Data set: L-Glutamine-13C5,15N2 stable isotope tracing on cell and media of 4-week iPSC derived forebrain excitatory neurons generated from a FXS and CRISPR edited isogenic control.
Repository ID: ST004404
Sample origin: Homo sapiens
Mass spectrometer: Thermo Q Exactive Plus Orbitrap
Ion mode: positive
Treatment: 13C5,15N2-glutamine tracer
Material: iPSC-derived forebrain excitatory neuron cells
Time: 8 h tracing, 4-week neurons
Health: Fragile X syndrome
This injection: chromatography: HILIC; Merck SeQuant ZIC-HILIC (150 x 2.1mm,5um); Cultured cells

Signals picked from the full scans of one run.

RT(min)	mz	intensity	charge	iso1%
13.55	157.080	4.9e4	-	-
13.55	103.131	4.8e4	-	-
13.55	75.064	4.8e4	-	-
13.55	164.082	4.8e4	-	-
13.55	102.067	4.7e4	-	-
13.55	132.150	4.3e4	-	-
13.55	168.113	4.2e4	-	-
13.57	251.173	7.0e4	-	-
13.57	383.217	5.6e4	-	-
13.57	200.237	5.2e4	-	-
13.57	235.180	4.8e4	-	-
13.57	163.087	4.6e4	-	-
13.57	258.243	4.6e4	-	-
13.57	184.920	4.5e4	-	-
13.57	365.207	3.7e4	-	-
13.60	139.098	6.4e4	-	-
13.60	228.123	5.3e4	-	-
13.60	135.117	5.0e4	-	-
13.60	168.077	5.0e4	-	-
13.60	97.065	4.9e4	-	-
13.60	192.138	4.8e4	-	-
13.60	209.154	4.1e4	-	-
13.62	311.269	5.0e4	-	-
13.62	358.233	4.9e4	-	-
13.62	190.144	4.6e4	-	-
13.62	203.184	4.5e4	-	-
13.62	211.108	4.5e4	-	-
13.62	133.101	4.4e4	-	-
13.62	388.181	4.3e4	-	-
13.62	212.165	4.0e4	-	-
13.62	119.061	3.9e4	-	-
13.65	128.144	6.2e4	-	-
13.65	331.147	5.4e4	-	-
13.65	226.180	5.3e4	-	-
13.65	150.027	5.0e4	-	-
13.65	145.934	4.8e4	-	-
13.65	112.062	4.7e4	-	-
13.65	198.149	3.9e4	-	-
13.65	144.077	3.8e4	-	-
13.67	204.087	5.4e4	-	-
